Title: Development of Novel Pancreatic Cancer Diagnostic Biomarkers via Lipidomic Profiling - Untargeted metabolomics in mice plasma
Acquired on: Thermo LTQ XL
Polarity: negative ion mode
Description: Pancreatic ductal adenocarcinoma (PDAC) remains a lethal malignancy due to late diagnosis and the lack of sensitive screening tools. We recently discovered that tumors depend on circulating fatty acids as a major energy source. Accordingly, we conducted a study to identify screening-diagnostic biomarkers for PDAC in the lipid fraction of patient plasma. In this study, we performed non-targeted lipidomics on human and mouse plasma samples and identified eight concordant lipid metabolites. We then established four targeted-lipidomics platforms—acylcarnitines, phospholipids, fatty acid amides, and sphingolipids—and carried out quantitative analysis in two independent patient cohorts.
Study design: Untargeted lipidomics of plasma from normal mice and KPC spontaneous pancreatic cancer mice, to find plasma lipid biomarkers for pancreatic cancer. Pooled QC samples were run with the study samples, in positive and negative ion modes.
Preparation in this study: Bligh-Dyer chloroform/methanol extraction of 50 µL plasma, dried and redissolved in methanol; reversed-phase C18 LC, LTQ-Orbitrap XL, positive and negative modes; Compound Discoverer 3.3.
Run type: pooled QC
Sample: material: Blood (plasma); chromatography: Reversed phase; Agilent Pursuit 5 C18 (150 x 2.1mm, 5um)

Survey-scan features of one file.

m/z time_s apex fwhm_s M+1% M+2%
435.2 222 9.4e4 3 - -
269.2 222 7.7e4 4 - -
564.3 224 2.4e6 5 29 5
303.2 224 2.7e5 4 - -
327.2 224 2.2e5 5 - -
554.3 224 1.3e5 4 - -
500.3 224 7.7e5 4 - -
504.3 224 1.6e5 4 - -
279.2 225 3.2e5 5 - -
476.3 225 9.1e5 4 25 -
249.1 225 1.6e5 4 - -
270.2 226 1.2e5 3 - -
405.2 226 1.1e5 3 - -
169.0 226 7.7e4 2 - -
612.3 228 6.5e5 4 33 -
361.2 228 9.8e4 2 - -
271.2 228 1.0e5 25 - -
588.3 229 1.2e6 4 31 -
524.3 229 7.1e5 4 29 -
285.2 229 1.3e5 21 - -
500.3 230 8.9e5 4 28 -
295.2 231 1.5e5 4 - -
564.3 231 3.6e6 5 30 5
504.3 231 2.8e5 5 - -
419.2 232 6.0e5 4 24 -
284.2 232 5.3e5 4 - -
240.2 232 2.8e5 4 - -
476.3 232 1.2e6 5 25 -
615.3 232 3.0e5 4 - -
554.3 233 1.7e5 5 - -
590.3 235 1.7e5 3 - -
480.3 236 1.6e5 5 - -
333.2 237 1.5e5 4 - -
608.3 237 7.2e4 4 - -
379.2 237 7.1e4 2 - -
113.0 238 1.7e5 8 - -
257.2 238 8.8e4 6 - -
363.2 239 1.3e5 4 - -
566.3 241 5.0e5 4 28 -
590.3 241 2.4e5 4 - -
173.0 242 1.3e5 25 - -
335.2 243 7.2e5 4 19 -
478.3 243 2.1e5 3 - -
540.3 244 5.1e6 6 28 5
480.3 244 4.2e5 6 - -
377.3 245 7.4e5 4 22 -
255.2 245 4.0e5 4 - -
452.3 246 3.5e6 4 21 -
417.2 246 3.5e5 5 - -
433.3 246 2.8e5 4 - -
299.3 246 4.6e5 9 - -
285.2 246 3.2e5 10 - -
530.3 246 2.1e5 7 - -
325.3 246 1.6e5 3 - -
297.2 248 2.7e5 6 - -
506.3 249 1.5e5 3 - -
556.3 249 1.0e5 2 - -
566.3 249 2.0e6 5 29 -
173.0 249 1.7e5 4 - -
478.3 250 1.1e6 4 27 -
281.2 250 1.5e5 3 - -
466.3 251 1.6e6 8 14 -
604.5 251 1.6e5 3 - -
465.3 252 5.3e6 8 - -
271.2 252 1.1e6 4 17 -
377.3 253 3.5e5 4 - -
433.3 254 9.9e5 4 24 -
298.2 254 9.0e5 4 - -
533.3 254 1.4e5 3 - -
574.4 255 1.6e5 3 - -
277.2 255 1.4e5 3 - -
493.4 255 2.1e5 4 - -
479.3 256 2.1e5 11 - -
436.3 256 1.4e5 2 - -
349.2 257 1.7e5 2 - -
173.0 257 1.2e5 5 - -
592.4 258 1.0e5 3 - -
554.3 258 2.8e5 5 - -
297.2 258 1.3e5 4 - -
447.3 259 2.7e6 4 28 -
312.3 259 2.5e6 4 19 -
268.2 259 1.3e6 5 16 -
113.0 261 3.3e5 16 - -
526.3 262 1.9e5 3 - -
395.2 263 2.0e5 4 - -
588.5 263 1.1e5 2 - -
327.2 264 2.8e6 4 23 -
283.2 264 2.0e5 3 - -
745.6 265 3.4e5 7 52 -
569.4 265 2.8e5 4 - -
480.3 265 1.8e5 2 - -
191.0 266 6.1e5 4 - -
669.6 266 5.6e5 8 40 -
735.6 266 1.5e5 4 - -
659.5 266 3.0e5 5 - -
303.2 267 6.5e5 4 - -
282.2 268 1.5e5 2 - -
363.2 268 1.1e6 2 - -
349.3 268 1.1e6 3 - -
351.3 268 3.1e5 2 - -
